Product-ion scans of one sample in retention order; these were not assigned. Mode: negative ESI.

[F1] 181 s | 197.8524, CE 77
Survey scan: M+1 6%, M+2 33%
Main peaks:
61.9884
Other peaks:
52.8990, 82.0255, 171.0676, 175.0650

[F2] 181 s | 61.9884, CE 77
Main peaks:
61.9885
Other peaks:
45.9935

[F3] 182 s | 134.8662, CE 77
Main peaks:
134.8656
Other peaks:
92.0254, 99.9258

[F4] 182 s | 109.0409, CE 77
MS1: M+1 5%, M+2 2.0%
Main peaks:
58.0300, 67.0302, 82.0301, 109.0408
Other peaks:
50.0037, 67.0687, 82.0800

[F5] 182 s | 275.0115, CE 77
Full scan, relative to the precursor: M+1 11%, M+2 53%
Main peaks:
106.0413
Other peaks:
53.0634, 58.7530, 60.7979, 83.6790, 154.3553, 170.4513, 252.3427

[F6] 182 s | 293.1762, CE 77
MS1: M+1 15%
Main peaks:
220.1468, 221.1548, 236.1055
Other peaks:
71.0145, 106.0417, 167.8007, 192.1172, 193.1608, 194.9747, 220.1713, 274.8804

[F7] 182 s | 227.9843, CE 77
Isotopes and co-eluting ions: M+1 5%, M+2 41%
Main peaks:
54.9913, 106.0414, 125.9003, 127.8976, 145.8784

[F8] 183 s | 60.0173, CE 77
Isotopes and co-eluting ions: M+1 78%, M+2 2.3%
Main peaks:
60.0173

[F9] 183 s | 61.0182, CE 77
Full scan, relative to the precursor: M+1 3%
Main peaks:
61.0182

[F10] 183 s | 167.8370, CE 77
Main peaks:
132.8681
Other peaks:
55.9916, 136.1001, 167.8371

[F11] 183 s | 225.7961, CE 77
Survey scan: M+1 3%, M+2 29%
Main peaks:
123.9027, 125.9001, 127.8975, 225.7967

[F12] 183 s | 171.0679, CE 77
Main peaks:
165.1620

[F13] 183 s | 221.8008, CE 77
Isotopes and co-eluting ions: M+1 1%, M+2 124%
Main peaks:
123.9023
Other peaks:
56.9688, 61.9885, 159.8877, 191.8339, 204.9478, 221.8008

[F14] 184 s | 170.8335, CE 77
Main peaks:
170.8332
Other peaks:
82.6202, 95.5698, 134.3673

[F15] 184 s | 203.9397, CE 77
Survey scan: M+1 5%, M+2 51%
Main peaks:
106.0412
Other peaks:
61.9884, 74.0885, 80.0932, 125.9006, 129.9017, 173.0452, 203.9399

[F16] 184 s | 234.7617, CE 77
Main peaks:
132.8686, 134.8657, 136.8635
Other peaks:
59.0139, 92.9031, 148.1075, 177.0938

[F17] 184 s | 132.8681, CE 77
Main peaks:
132.8681
Other peaks:
65.0146, 91.0306, 106.0413

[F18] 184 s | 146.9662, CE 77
Main peaks:
61.9885
Other peaks:
45.9936

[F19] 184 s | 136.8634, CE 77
Main peaks:
136.8631
Other peaks:
59.0140, 63.9837, 92.9771, 111.1452

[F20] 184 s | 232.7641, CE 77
Main peaks:
132.8680, 134.8656, 214.9144
Other peaks:
232.7642

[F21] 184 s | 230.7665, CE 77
Main peaks:
132.8681
Other peaks:
75.1304, 86.8461, 94.2230, 116.3813

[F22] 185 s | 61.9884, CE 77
Main peaks:
61.9885
Other peaks:
45.9936

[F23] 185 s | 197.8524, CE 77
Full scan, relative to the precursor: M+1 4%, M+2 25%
Main peaks:
61.9885
Other peaks:
45.9936, 107.4919, 132.0892

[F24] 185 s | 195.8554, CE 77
Main peaks:
61.9885
Other peaks:
45.7637, 46.8769, 53.1437, 56.1332, 78.5471, 78.7533, 107.0370, 107.0452, 189.6054

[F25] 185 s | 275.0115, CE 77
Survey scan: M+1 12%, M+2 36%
Main peaks:
106.0414, 113.0795, 138.1212, 193.1604

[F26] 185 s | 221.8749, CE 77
Main peaks:
61.9885, 123.9023, 159.8873
Other peaks:
150.9608, 164.1404

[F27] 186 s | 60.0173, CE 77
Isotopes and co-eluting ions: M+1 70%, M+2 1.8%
Main peaks:
60.0173
Other peaks:
59.9854

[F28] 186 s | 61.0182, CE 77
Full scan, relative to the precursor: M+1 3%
Main peaks:
61.0182

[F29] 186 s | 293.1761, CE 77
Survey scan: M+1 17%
Main peaks:
220.1473, 221.1551, 236.1058
Other peaks:
68.9788, 71.0140, 99.9937, 106.0415, 123.9032, 192.1154, 194.9739

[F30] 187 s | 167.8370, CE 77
Main peaks:
132.8682
Other peaks:
85.0407, 94.0880, 145.1410, 167.8374

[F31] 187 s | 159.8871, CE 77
Main peaks:
61.9885, 159.8871
Other peaks:
45.9938, 89.9236, 113.8940, 137.9400

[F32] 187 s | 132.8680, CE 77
Main peaks:
132.8681
Other peaks:
65.0146, 106.0415

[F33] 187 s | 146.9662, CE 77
Main peaks:
61.9885
Other peaks:
45.9936

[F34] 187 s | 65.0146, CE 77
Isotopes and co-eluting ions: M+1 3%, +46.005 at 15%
Main peaks:
65.0147
Other peaks:
64.0069

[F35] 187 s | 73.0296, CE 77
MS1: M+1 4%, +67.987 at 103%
Main peaks:
73.0296

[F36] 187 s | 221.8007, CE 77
Main peaks:
61.9885, 123.9023, 159.8871
Other peaks:
221.8008

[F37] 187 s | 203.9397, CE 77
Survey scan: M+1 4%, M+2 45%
Main peaks:
106.0413, 203.9412
Other peaks:
57.9278, 61.9883, 125.9002, 177.1426

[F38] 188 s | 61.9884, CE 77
Main peaks:
61.9885
Other peaks:
45.9936

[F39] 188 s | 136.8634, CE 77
Main peaks:
136.8631
Other peaks:
59.0139, 92.9774

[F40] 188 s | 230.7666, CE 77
Main peaks:
132.8681
Other peaks:
71.5759, 73.9998, 208.0923

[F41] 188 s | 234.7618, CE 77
Main peaks:
132.8682, 134.8657, 136.8631
Other peaks:
234.7628

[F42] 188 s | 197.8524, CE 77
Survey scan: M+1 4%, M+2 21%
Main peaks:
61.9885
Other peaks:
45.9935, 58.7422, 103.6277, 151.2339

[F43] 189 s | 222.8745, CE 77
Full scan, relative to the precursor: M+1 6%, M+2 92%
Main peaks:
61.9885
Other peaks:
50.9188, 94.9516, 123.9028, 146.9566

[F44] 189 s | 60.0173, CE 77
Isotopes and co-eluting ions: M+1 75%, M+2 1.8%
Main peaks:
60.0173
Other peaks:
59.9856

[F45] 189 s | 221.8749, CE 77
Main peaks:
61.9885, 123.9023, 159.8871

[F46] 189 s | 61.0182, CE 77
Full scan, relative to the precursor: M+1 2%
Main peaks:
61.0182

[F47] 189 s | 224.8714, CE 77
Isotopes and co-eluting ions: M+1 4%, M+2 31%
Main peaks:
61.9885
Other peaks:
50.3753, 57.8621, 63.5028, 123.0054, 193.6761

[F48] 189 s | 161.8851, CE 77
Main peaks:
61.9885, 115.9209, 161.8852
Other peaks:
45.9936, 99.9262

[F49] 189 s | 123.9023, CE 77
Main peaks:
41.0146, 82.0412, 123.9025
Other peaks:
50.9923, 82.0303

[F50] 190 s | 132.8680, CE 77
Main peaks:
132.8681
Other peaks:
65.0147

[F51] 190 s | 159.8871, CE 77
Main peaks:
61.9885, 159.8870
Other peaks:
45.9634, 45.9937, 51.0167, 126.0222

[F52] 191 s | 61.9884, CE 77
Main peaks:
61.9885
Other peaks:
45.9935

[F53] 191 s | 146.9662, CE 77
Main peaks:
61.9885
Other peaks:
45.9935

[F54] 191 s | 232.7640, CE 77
Main peaks:
132.8681, 134.8656
Other peaks:
232.7641

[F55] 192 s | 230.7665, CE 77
Main peaks:
132.8680

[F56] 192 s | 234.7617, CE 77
Main peaks:
132.8681, 134.8655, 136.8632
Other peaks:
76.1855, 90.3762, 112.7747

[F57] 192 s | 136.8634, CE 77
Main peaks:
136.8631
Other peaks:
59.0140, 75.9111, 92.9776

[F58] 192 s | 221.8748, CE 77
Main peaks:
61.9885, 123.9023, 159.8871

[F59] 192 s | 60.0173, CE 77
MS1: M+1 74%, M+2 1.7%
Main peaks:
60.0173
Other peaks:
59.9856

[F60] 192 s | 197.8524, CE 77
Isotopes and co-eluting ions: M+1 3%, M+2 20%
Main peaks:
61.9885
Other peaks:
45.9934, 171.0689, 177.8330

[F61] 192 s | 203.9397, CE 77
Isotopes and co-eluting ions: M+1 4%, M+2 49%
Main peaks:
106.0413
Other peaks:
74.1014, 203.9411

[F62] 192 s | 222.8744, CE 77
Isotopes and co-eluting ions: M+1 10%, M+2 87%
Main peaks:
61.9884
Other peaks:
79.9316, 92.3671, 120.5051, 129.6458, 138.6529

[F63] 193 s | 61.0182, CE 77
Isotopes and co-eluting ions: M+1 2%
Main peaks:
61.0182

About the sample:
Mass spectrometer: Thermo Orbitrap Exploris 240
Run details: run type: pooled QC; material: Bacterial cells
Project: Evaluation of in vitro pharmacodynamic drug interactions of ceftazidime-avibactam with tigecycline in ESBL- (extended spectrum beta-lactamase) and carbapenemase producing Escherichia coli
